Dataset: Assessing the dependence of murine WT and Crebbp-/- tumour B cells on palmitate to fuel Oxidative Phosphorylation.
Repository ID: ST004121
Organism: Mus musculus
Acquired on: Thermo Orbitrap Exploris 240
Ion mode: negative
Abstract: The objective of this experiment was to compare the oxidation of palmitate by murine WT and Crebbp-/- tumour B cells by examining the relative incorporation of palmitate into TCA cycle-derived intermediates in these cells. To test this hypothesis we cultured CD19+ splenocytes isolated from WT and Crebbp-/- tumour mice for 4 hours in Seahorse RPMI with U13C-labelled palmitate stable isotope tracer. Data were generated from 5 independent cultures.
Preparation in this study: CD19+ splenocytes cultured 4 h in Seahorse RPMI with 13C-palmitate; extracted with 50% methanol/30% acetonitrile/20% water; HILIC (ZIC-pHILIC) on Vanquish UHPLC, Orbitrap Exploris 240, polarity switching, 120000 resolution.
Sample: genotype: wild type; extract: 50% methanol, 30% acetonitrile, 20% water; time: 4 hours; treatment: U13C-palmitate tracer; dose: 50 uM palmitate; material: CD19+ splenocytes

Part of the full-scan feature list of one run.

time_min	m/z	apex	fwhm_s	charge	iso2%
2.61	167.072	6.7e4	8	-	-
2.61	298.047	6.4e4	34	-	-
2.61	164.035	6.3e4	6	-	-
2.61	222.041	5.5e4	25	-	-
2.61	244.985	5.4e4	32	-	-
2.61	221.082	5.3e4	16	-	-
2.61	212.093	5.2e4	7	-	-
2.61	153.072	5.0e4	70	-	-
2.61	225.044	4.6e4	59	-	-
2.63	209.046	7.0e5	4	-	-
2.63	226.109	6.8e5	3	-	-
2.63	121.041	6.6e5	3	-	-
2.63	224.093	5.3e5	3	-	-
2.63	143.035	5.3e5	4	-	-
2.63	183.048	4.5e5	3	-	-
2.63	240.104	4.1e5	3	1	28
2.63	357.061	3.7e5	3	-	-
2.63	99.045	3.0e5	4	-	-
2.63	170.082	2.7e5	3	-	-
2.63	243.087	2.6e5	4	-	-
2.63	187.097	2.5e5	4	-	-
2.63	129.056	2.5e5	5	-	-
2.63	187.061	2.4e5	6	-	-
2.63	173.046	2.4e5	5	-	-
2.63	201.077	2.4e5	4	-	-
2.63	184.062	2.2e5	6	-	-
2.63	481.247	2.1e5	4	-	-
2.63	156.067	2.0e5	5	-	-
2.63	186.113	2.0e5	3	-	-
2.63	165.021	1.9e5	8	-	-
2.63	140.072	1.9e5	5	-	-
2.63	307.166	1.8e5	21	-	-
2.63	226.930	1.6e5	5	-	-
2.63	165.058	1.4e5	12	-	-
2.63	136.991	1.3e5	6	-	-
2.63	490.281	1.2e5	4	-	-
2.63	196.061	1.2e5	5	-	-
2.63	181.087	1.2e5	5	-	-
2.63	226.987	1.1e5	7	-	-
2.63	145.051	1.1e5	6	-	-
2.63	476.266	1.1e5	4	-	-
2.63	396.166	1.1e5	3	-	-
2.63	160.015	9.8e4	4	-	-
2.63	166.050	9.7e4	20	-	-
2.63	169.060	9.6e4	7	-	-
2.63	310.130	9.6e4	3	-	-
2.63	169.051	9.0e4	6	-	-
2.63	178.054	8.8e4	7	-	-
2.63	111.045	8.8e4	7	-	-
2.63	196.098	8.7e4	5	-	-
2.63	154.051	8.1e4	6	-	-
2.63	229.072	7.6e4	8	-	-
2.63	228.205	6.5e4	32	-	-
2.63	301.217	6.3e4	27	-	-
2.63	82.042	5.2e4	6	-	-
2.64	137.036	2.3e5	4	-	-
2.64	468.239	2.3e5	3	-	-
2.64	605.258	1.5e5	5	-	-
2.64	448.364	1.4e5	4	-	-
2.64	283.192	4.4e4	86	-	-
2.66	372.126	2.3e5	6	-	-
2.66	245.057	8.5e4	5	-	-
2.66	627.240	4.2e4	6	-	-
2.67	420.170	5.5e4	6	-	-
2.67	816.346	4.1e4	4	-	-
2.67	206.163	4.1e4	15	-	-
2.67	180.005	4.0e4	10	-	-
2.69	394.108	5.5e4	6	-	-
2.70	357.047	2.2e5	10	-	-
2.70	106.041	1.4e5	7	-	-
2.70	141.020	3.7e4	6	-	-
2.72	133.051	5.0e4	35	-	-
2.72	115.007	3.9e4	66	-	-
2.75	253.086	3.5e4	25	-	-
2.76	262.145	4.1e4	36	-	-
2.76	654.238	3.4e4	28	-	-
2.78	350.095	3.7e4	110	-	-
2.81	166.057	1.1e5	4	-	-
2.81	79.957	8.3e4	16	-	-
2.81	166.061	5.1e4	9	-	-
2.83	180.058	5.2e5	5	-	-
2.83	165.058	1.2e5	33	-	-
2.83	378.146	9.1e4	209	-	-
2.84	122.968	5.3e4	62	-	-
2.84	633.260	4.9e4	35	-	-
2.84	179.035	4.1e4	68	-	-
2.86	399.124	5.4e4	61	-	-
2.86	141.021	3.6e4	12	-	-
2.86	127.051	3.5e4	118	-	-
2.87	166.050	6.2e4	17	-	-
2.87	207.066	4.9e4	17	-	-
2.89	73.030	5.0e5	13	-	-
2.89	632.256	1.4e5	65	-	-
2.89	356.101	3.6e4	66	-	-
2.89	207.050	3.4e4	65	-	-
2.91	290.029	9.7e4	62	-	-
2.91	136.068	4.7e4	9	-	-
2.91	192.103	3.5e4	195	-	-
2.92	429.191	4.1e4	11	-	-
2.92	426.286	4.0e4	15	-	-
